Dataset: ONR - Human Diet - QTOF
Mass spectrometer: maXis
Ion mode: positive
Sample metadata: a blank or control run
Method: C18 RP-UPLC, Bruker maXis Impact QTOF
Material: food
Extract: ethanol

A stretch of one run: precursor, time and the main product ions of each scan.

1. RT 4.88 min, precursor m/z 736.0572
strong (>30%): 622.0244 644.0103
medium (5-30%): 115.0351 131.0013 149.0109 377.0202 645.0134
weak (<5%): 167.0211 623.0261 646.0095

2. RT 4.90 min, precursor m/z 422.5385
strong (>30%): 131.0014 149.0120
medium (5-30%): 82.9814 86.9759 98.9742 112.9914 167.0236 317.9916 377.0137 413.9785 415.9715

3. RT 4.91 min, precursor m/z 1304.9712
strong (>30%): 701.9600 703.9593
medium (5-30%): 683.9518 685.9468 702.9639 711.9552 713.9602 1304.9749
weak (<5%): 602.0186 644.0014 684.9482 686.9290 704.9597

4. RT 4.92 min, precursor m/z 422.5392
strong (>30%): 131.0016 149.0113
medium (5-30%): 98.9755 112.9919 290.9312 312.9466 377.0231 393.9678 413.9744 415.9617

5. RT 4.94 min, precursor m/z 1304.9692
strong (>30%): 701.9615 703.9607
medium (5-30%): 683.9487 685.9464 702.9626 704.9771 711.9581 713.9564 1304.9701
weak (<5%): 637.9482

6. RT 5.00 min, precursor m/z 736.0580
strong (>30%): 644.0111
medium (5-30%): 115.0353 131.0015 149.0124 622.0291 623.0353 645.0133
weak (<5%): 377.0195 386.0231 602.0250 643.9402

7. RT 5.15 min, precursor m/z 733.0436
strong (>30%): 644.0124
medium (5-30%): 115.0373 131.0014 622.0304 645.0148
weak (<5%): 149.0121 602.0215

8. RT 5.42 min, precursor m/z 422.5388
strong (>30%): 131.0021 149.0111
medium (5-30%): 100.9931 112.9875 294.9814 393.9755

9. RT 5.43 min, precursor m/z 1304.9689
strong (>30%): 701.9628 703.9648
medium (5-30%): 683.9562 702.9594 711.9537 713.9539 1304.9718
weak (<5%): 684.9518

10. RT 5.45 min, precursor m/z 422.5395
strong (>30%): 131.0022 149.0117
medium (5-30%): 112.9880 297.9912 393.9683

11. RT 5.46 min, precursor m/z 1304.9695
strong (>30%): 701.9618 703.9595
medium (5-30%): 683.9465 684.9485 685.9656 702.9584 704.9516 711.9569 713.9587 1304.9767
weak (<5%): 226.9508

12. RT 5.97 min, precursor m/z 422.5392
strong (>30%): 130.9997 149.0131
medium (5-30%): 98.9746 112.9908 132.0042 137.0550 167.0235

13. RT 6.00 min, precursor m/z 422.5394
strong (>30%): 131.0025 149.0123 393.9754
medium (5-30%): 375.2282

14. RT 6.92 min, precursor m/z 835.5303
strong (>30%): 575.5021 576.5067
medium (5-30%): 97.1006 121.1002 184.0726 239.2383 263.2407 313.2751 337.2690 562.8891 573.4846 577.5154 578.5212
weak (<5%): 211.0935 574.5046

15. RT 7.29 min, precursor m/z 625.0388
strong (>30%): 622.0291
medium (5-30%): 540.0056 623.0324
weak (<5%): 393.9706 455.9870 475.9939 477.9901 558.0178

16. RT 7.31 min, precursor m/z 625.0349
strong (>30%): 622.0289
medium (5-30%): 540.0064 623.0316
weak (<5%): 393.9703 455.9872 475.9939 477.9894 558.0160

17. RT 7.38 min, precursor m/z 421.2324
strong (>30%): 146.9808 321.1437 421.2327
medium (5-30%): 86.0959 124.9992 163.0161 184.0722 203.0442 221.0547 222.0609 322.1481 331.1358 333.1528 335.1677 336.1667 337.1900 353.1758
weak (<5%): 95.0854 120.9663 131.0005 141.0867 164.9882 193.9684 214.9407 228.0463 241.1734 255.0666 287.0529

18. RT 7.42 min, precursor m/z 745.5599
strong (>30%): 306.2788 308.2939 603.5339
medium (5-30%): 97.1014 109.1024 184.0723 263.2392 307.2829 309.2983 313.2731 337.2733 575.5071 601.5083 604.5401 605.5425
weak (<5%): 107.0834 123.1145 133.1024 147.1183 267.2664 310.3028 314.2790 338.2814 339.2872 469.1558 471.1642 573.4850 606.5514

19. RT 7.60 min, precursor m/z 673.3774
strong (>30%): 673.3767
medium (5-30%): 184.0715 573.4890 574.4927
weak (<5%): 261.2303 311.2904

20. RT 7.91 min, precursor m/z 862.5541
strong (>30%): 283.0187 601.5202
medium (5-30%): 109.1002 121.0991 161.1344 184.0771 284.0222 341.3060 342.3110 378.2089 478.3274 502.3313 503.3338 504.3266 577.5216 578.5255 599.5057 600.5102 602.5244 603.5285 604.5372 771.4481 806.5628 858.4994 859.5245 860.5353
weak (<5%): 265.2506 339.2922

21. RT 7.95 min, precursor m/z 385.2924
strong (>30%): 385.2917
medium (5-30%): 297.2758 324.3293
weak (<5%): 123.9546 306.2829 325.3304 378.2084

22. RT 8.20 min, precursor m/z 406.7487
strong (>30%): 163.0155 333.1490 335.1684
medium (5-30%): 86.0983 95.0866 102.9482 124.9990 151.0185 164.9831 166.0609 178.9796 184.0722 203.0486 213.0345 226.9437 255.0631 275.0750 281.0972 283.1149 329.1184 329.1807 330.1796 331.1364 334.1552 336.1674 351.1734 352.1665 353.1770

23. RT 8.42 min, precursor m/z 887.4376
strong (>30%): 283.0174 333.1518 469.1419
medium (5-30%): 184.0728 198.1475 283.9963 304.2677 313.2735 334.1534 335.1694 378.2101 470.1505 471.1643 491.1906 502.3295 503.3319 504.3471 505.3413 573.4905 574.4796 575.5052 577.5179 610.2048 645.4180 725.3893 839.5076 884.5239 885.5285

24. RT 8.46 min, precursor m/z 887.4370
strong (>30%): 283.0169 333.1518 469.1448 502.3336
medium (5-30%): 184.0776 268.9497 284.0016 313.2738 331.1539 334.1561 335.1635 378.2100 470.1477 471.1623 503.3289 504.3393 505.3474 507.1801 573.4909 575.4993 576.5153 577.5200 601.5189 645.4147 725.3824 884.5065 885.5272 887.4390

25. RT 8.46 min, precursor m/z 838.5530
strong (>30%): 575.5018 577.5181 578.5217
medium (5-30%): 184.0734 239.2372 265.2506 313.2754 502.3273 574.4868 576.5038 579.5333
weak (<5%): 81.0689 95.0848 109.1017 121.1001 123.1168 135.1168 149.1322 262.2509 263.2398 315.2818 333.1571 337.2725 469.1456 471.1595 573.4841 784.5858

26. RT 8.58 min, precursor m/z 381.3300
strong (>30%): 129.0473 381.3295
medium (5-30%): 111.0369 113.0163 127.0319 145.0433 347.2877 363.3179
weak (<5%): 81.0716 83.0885 93.0708 131.0254 133.9704 163.0734 170.9124 348.2950 364.3246 365.2974 366.1966

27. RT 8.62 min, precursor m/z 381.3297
strong (>30%): 381.3289
medium (5-30%): 111.0377 115.9590 127.0305 129.0474 145.0432 363.3204
weak (<5%): 113.0164 113.9636 130.0561 131.0268 133.9689 208.9301 339.1997 345.2750 347.2940 364.3180 365.2996 366.2978

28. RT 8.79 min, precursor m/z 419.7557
strong (>30%): 163.0143 333.1525 335.1662
medium (5-30%): 86.0963 124.9985 166.0619 181.0255 184.0739 226.9397 237.0573 237.9906 240.0983 255.0699 256.0035 281.0975 283.1154 331.1370 334.1615 336.1722 337.1803 351.1619 352.1795 353.1758 354.1905 355.1902 356.1957
weak (<5%): 238.0601 257.0841

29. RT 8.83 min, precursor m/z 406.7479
strong (>30%): 163.0149 333.1522 335.1658
medium (5-30%): 71.0744 86.0970 87.0999 95.0844 104.1083 124.9993 164.0217 165.0368 170.9110 181.0260 184.0730 208.9260 226.9413 237.0569 256.0001 264.2680 281.1006 329.1705 331.1362 334.1582 336.1716 351.1625 353.1789
weak (<5%): 237.9956 307.1289

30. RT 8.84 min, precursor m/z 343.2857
strong (>30%): 184.0731 264.2697
medium (5-30%): 125.0001 209.0748 240.2344 265.2727

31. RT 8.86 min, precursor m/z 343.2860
strong (>30%): 184.0735 264.2683
medium (5-30%): 86.0966 125.0001 185.0815 265.2727

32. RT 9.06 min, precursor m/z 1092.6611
strong (>30%): 627.5335 628.5388
medium (5-30%): 184.0733 220.0349 341.3043 466.1333 629.5395 806.5591 846.5634 847.5687
weak (<5%): 152.0696 188.0937 250.0477 268.0576 342.3085 448.1195 496.3550 625.5208 626.5255 721.4769 778.5242 780.5422 781.5419 876.5771 894.5882 1056.6581 1057.6257 1092.6562

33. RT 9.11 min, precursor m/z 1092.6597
strong (>30%): 627.5358 628.5383
medium (5-30%): 152.0713 184.0740 220.0374 341.3050 466.1272 496.3581 629.5450 806.5626 846.5673 847.5671 1092.6614
weak (<5%): 250.0462 268.0539 286.0663 342.3130 350.1453 625.5189 778.5394 780.5490 781.5424 807.5587 848.5662 877.5723 894.5809 1056.6404 1074.6528

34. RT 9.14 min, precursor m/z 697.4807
strong (>30%): 184.0734 311.2943 599.5034
medium (5-30%): 263.2367 312.2982 337.2738 597.4880 600.5074 601.5126
weak (<5%): 81.0699 95.0849 109.1010 121.1007 123.1165 133.1038 147.1156 149.1321 155.0105 161.1328 163.1491 245.2279 313.2992 598.4886

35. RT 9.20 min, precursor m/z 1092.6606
strong (>30%): 627.5352 628.5372
medium (5-30%): 184.0743 220.0377 250.0469 341.3043 466.1246 496.3647 629.5378 806.5750 846.5654 847.5707 1092.6644
weak (<5%): 86.0979 152.0692 203.1797 268.0617 286.0698 342.3123 448.1222 625.5264 804.5640 807.5734 876.5671 894.5784 1056.6274 1057.6250 1075.6547

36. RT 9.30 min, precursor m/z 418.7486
strong (>30%): 125.0006 163.0160 184.0716 333.1505 335.1667
medium (5-30%): 86.0965 135.1187 146.9829 166.0639 175.1464 189.0028 243.0733 255.0683 265.0880 283.1132 331.1396 334.1637 336.1715 337.1764 351.1633 353.1754 355.1978 416.4226
weak (<5%): 121.1000 126.9863 170.9143 181.0269 256.0729

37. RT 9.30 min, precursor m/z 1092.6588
strong (>30%): 627.5338 628.5393
medium (5-30%): 184.0715 220.0376 341.3044 466.1342 496.3600 497.3621 629.5392 778.5361 804.5477 805.5446 806.5659 846.5663 847.5695 1092.6625
weak (<5%): 203.1781 342.3083 448.1202 575.4986 601.5255 780.5446 807.5726 848.5670 894.5882 895.5812 1056.6340 1074.6510

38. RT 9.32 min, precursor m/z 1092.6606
strong (>30%): 627.5338 628.5381
medium (5-30%): 184.0737 220.0356 341.3062 342.3067 466.1316 496.3573 497.3616 629.5416 804.5537 805.5524 846.5630 847.5736 1056.6399 1092.6542
weak (<5%): 152.0703 250.0509 268.0556 430.1134 621.4855 745.4846 780.5544 806.5611 807.5690 848.5616 876.5792 894.5776

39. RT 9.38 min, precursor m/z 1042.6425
strong (>30%): 577.5209 578.5223
medium (5-30%): 220.0357 265.2517 466.1322 579.5322 796.5425 797.5582
weak (<5%): 109.1011 146.9835 152.0707 184.0774 268.0569 306.2768 350.1540 430.1081 448.1213 467.1348 575.5087 745.4826 780.5526 798.5470 804.5356 845.6026 1006.6291 1024.6354 1025.6349 1042.6392

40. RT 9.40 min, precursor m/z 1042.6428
strong (>30%): 577.5187 578.5232
medium (5-30%): 220.0349 250.0489 579.5203 796.5500 797.5547 1042.6326
weak (<5%): 135.1195 152.0734 184.0727 320.2597 350.1497 448.1205 466.1367 575.5009 718.5316 745.4756 778.5295 780.5516 781.5449 804.5519 805.5580 826.5573 844.5629 845.5726 1006.5974 1007.6458

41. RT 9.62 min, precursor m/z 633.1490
strong (>30%): 633.1491
medium (5-30%): 223.0628 225.0588 283.2640 301.0576 311.2966 355.0725 356.0694 357.0669
weak (<5%): 73.0451 149.0441 224.0680 266.9972 267.1169 281.0519 283.0504 287.0053 297.0862 299.0601 300.0597 310.3037 341.0136 343.0168 358.0702 360.0277 373.1057 533.4225 631.4528

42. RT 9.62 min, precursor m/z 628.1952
strong (>30%): 223.0637 285.0105 299.0612 355.0706 356.0706
medium (5-30%): 149.0417 167.0580 207.0321 224.0664 225.0461 266.9991 281.0529 283.2648 286.0107 297.0806 300.0624 311.1474 311.2900 341.0179 357.0660 358.0661 359.0293 371.0996 372.0988 429.0920 431.0878 625.0419 625.3024

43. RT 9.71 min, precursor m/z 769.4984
strong (>30%): 184.0737 195.0027 625.5176
medium (5-30%): 146.9814 313.2751 337.2733 575.5026 576.5067 583.4703 597.4824 599.5042 626.5222 627.5300 629.5488 707.4594 766.5364 767.5344 769.4980
weak (<5%): 81.0701 164.0076 176.9912 196.0058 239.2384 457.2312 561.4898 598.4839 601.5225 628.5300

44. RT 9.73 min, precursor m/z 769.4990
strong (>30%): 184.0732 195.0029 625.5179
medium (5-30%): 146.9811 337.2726 575.5029 576.5092 583.4652 597.4819 599.5030 626.5234 627.5311 707.4638 766.5333 769.4978
weak (<5%): 95.0859 109.1015 164.0078 196.0062 313.2736 433.2325 598.4918 600.5056 601.5184 628.5330 629.5521 708.4686 767.5392

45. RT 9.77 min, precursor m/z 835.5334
strong (>30%): 184.0732 575.5035
medium (5-30%): 185.0757 576.5080 577.5174 578.5233 832.5861 833.5897
weak (<5%): 95.0854 125.0000 239.2374 313.2771 573.4858

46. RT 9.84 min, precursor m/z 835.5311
strong (>30%): 184.0733 575.5032
medium (5-30%): 185.0752 576.5067 577.5179 578.5247 832.5875 833.5884
weak (<5%): 124.9995 313.2732 573.4890

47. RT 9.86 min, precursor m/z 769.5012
strong (>30%): 184.0732 195.0027
medium (5-30%): 575.5047 576.5082 597.4846 625.5195 626.5216 627.5320 769.4974
weak (<5%): 146.9820 185.0760 196.0068 313.2737 337.2756 394.3014 598.4860 599.5005 601.5147 628.5352 629.5479 766.5306

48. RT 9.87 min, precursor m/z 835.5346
strong (>30%): 184.0732 575.5043
medium (5-30%): 185.0762 576.5070 577.5181 578.5212 832.5864 833.5830
weak (<5%): 109.1019 123.1168 234.0517 239.2363 263.2363 313.2751 573.4901

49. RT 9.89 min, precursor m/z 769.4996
strong (>30%): 184.0732 195.0026
medium (5-30%): 575.5034 625.5179 626.5222 627.5344 769.4965
weak (<5%): 146.9826 185.0771 337.2724 576.5081 597.4841 598.4836 599.5012 628.5357 766.5359

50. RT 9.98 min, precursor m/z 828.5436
strong (>30%): 184.0734
medium (5-30%): 146.9810 645.4857 646.4915 647.5007 769.4738 771.4897 828.5422
weak (<5%): 86.0968 185.0777 623.5024 625.5211 648.5059 770.4842 772.4930

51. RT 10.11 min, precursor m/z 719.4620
strong (>30%): 184.0720 306.2784 308.2940 575.5018 599.5017 600.5054 621.4832 622.4841 719.4609
medium (5-30%): 120.9663 137.1308 263.2364 282.2748 307.2821 309.2966 313.2739 439.2202 457.2316 576.5043 577.5184 578.5221 597.5006 601.5098 619.4695 623.4908 624.4957 716.4232 717.4423
